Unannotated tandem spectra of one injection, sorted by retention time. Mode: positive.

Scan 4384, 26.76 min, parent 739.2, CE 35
607.4 100
624.9 99
723.3 94
569.2 86
598.1 64
611.1 57
710.9 55
720.8 53
457.1 48
565.1 47
475.3 37
722.1 37
616.2 35
337.2 27

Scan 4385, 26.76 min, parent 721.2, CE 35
456.9 100
589.0 78
426.8 65
295.0 50
325.0 21
265.0 19
559.2 15
456.3 13
210.9 9
342.9 8
259.1 7
571.3 7
595.0 6
555.9 6

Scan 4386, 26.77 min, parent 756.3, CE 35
738.9 100
720.9 53
588.6 42
624.3 32
666.5 25
740.0 25
625.2 22
606.8 21
492.3 17
747.6 13
608.0 12
559.2 12
690.8 11
675.4 11

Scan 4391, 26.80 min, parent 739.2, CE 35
720.9 100
456.8 79
606.9 52
588.7 50
295.0 49
474.7 44
475.3 32
426.8 20
565.5 16
444.9 16
609.3 12
559.0 11
649.3 11
523.5 10

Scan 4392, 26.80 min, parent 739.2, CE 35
578.7 100
427.0 69
611.2 53
594.6 47
721.3 46
685.9 42
412.3 37
731.1 37
537.1 34
379.1 32
471.1 28
714.4 28
720.7 24
548.8 19

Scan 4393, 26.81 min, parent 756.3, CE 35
738.8 100
721.7 30
666.1 29
624.4 28
740.1 27
666.7 26
690.9 24
454.6 23
534.2 22
456.7 22
609.6 21
588.7 21
606.4 21
739.5 18

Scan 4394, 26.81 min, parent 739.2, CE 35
722.6 100
565.3 54
723.4 40
279.0 37
418.2 27
643.1 24
328.4 20
681.0 19
479.0 19
434.3 18
357.1 18
713.8 17
635.5 17
590.1 14

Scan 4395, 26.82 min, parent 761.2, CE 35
629.2 100
701.3 51
743.3 45
497.2 34
630.4 16
702.4 13
744.4 8
569.4 7
641.3 7
611.3 6
599.3 6
419.3 5
479.3 5
437.1 4

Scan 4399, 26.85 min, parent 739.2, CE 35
612.3 100
723.6 99
685.9 73
533.5 61
633.0 44
569.4 44
616.2 44
659.9 44
665.1 43
704.6 41
675.8 35
271.2 33
538.7 33
458.7 32

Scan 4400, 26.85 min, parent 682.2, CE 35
664.2 100
535.2 13
553.2 10
421.1 8

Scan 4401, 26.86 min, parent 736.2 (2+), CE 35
718.2 100
703.8 96
316.5 87
463.2 71
607.0 39
669.2 38
460.1 32
571.3 28
594.0 25
589.4 23
542.1 23
792.9 22
469.9 20
923.2 20

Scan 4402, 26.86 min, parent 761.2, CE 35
629.3 100
701.3 63
497.2 42
743.3 37
569.3 12
611.2 11
479.3 10
702.4 10
744.2 9
641.2 8
630.4 7
599.3 6
419.2 6
498.3 4

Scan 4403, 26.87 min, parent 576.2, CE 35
286.2 100
557.9 37
447.0 30
285.4 24
414.1 16
558.6 16
543.0 13
179.0 10
269.0 7
527.9 7
417.0 7
326.2 6
318.8 6
530.2 6

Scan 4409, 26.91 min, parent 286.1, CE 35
124.9 100
123.9 82
269.0 23
251.1 5
259.1 3
224.9 3

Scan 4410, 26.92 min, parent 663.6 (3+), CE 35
652.2 100
945.6 76
630.9 44
838.1 34
946.6 30
620.8 29
930.7 25
648.0 22
654.4 18
936.7 18
648.9 18
937.5 16
633.1 16
893.6 15

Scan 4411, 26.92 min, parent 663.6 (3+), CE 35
652.1 100
945.6 53
930.6 27
648.6 25
837.8 22
630.9 21
838.4 18
620.8 17
936.6 16
893.5 15
647.7 14
946.5 14
632.7 13
624.8 12

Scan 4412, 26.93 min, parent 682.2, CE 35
664.2 100
535.2 11
553.2 10
421.1 7

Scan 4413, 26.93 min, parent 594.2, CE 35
426.8 100
558.8 95
295.1 36
444.8 27
312.8 16
265.0 12
576.4 10
390.8 8
396.7 8
294.4 5
505.1 4
228.8 4
343.0 4
408.9 3

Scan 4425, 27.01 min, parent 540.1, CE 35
411.1 100
336.0 31
465.2 14
308.1 10
522.2 8
233.1 4
393.1 4
318.1 3

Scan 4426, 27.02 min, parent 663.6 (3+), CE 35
652.3 100
651.6 70
946.1 50
945.4 48
621.0 48
631.0 47
930.7 46
648.1 30
654.6 27
646.0 27
649.1 25
937.0 25
837.9 24
838.6 22

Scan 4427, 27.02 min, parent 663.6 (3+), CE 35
652.0 100
945.6 80
630.8 38
648.3 30
838.2 27
931.2 22
620.8 21
936.6 20
930.4 19
908.1 16
654.5 16
649.1 15
946.4 13
894.1 12

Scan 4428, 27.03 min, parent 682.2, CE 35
664.2 100
535.1 11
553.1 9
421.1 7

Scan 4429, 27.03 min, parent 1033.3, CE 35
996.1 100
535.1 52
976.7 26
353.6 15
643.8 12

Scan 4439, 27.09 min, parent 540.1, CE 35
411.2 100
336.1 32
465.1 14
308.2 9
522.2 8
393.1 4
233.0 4

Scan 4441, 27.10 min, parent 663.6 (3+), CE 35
652.0 100
946.2 31
945.5 25
630.8 23
931.3 18
535.1 17
620.7 16
625.0 15
646.0 13
838.6 13
621.3 12
648.4 12
936.6 12
654.3 12

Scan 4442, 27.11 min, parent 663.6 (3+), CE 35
652.3 100
946.1 50
945.4 46
631.0 46
651.6 42
620.9 38
838.1 31
930.7 29
648.7 28
936.6 27
642.7 22
654.6 22
908.1 18
646.1 17

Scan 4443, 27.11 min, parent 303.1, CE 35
285.1 100
257.0 62
126.9 44
239.0 12
194.9 7
267.0 6
223.1 6
255.1 5

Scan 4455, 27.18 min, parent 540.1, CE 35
411.1 100
336.0 37
465.2 14
308.2 11
522.1 9
393.1 5
233.1 4
318.1 4

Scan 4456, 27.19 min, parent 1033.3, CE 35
863.0 100
1018.8 82
655.1 60
509.2 57
942.5 56
890.6 40
800.8 27

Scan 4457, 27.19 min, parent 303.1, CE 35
285.0 100
257.1 59
126.9 44
239.1 13
266.9 8
195.0 8
222.9 6
255.0 5

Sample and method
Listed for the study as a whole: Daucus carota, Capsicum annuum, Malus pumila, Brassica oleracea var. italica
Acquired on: LTQ-FT (Thermo Fisher Scientific)
Sample: tissue: fruit; organism: Fragaria x ananassa; isolate: KDRI2022_SE62_KP015
Dataset: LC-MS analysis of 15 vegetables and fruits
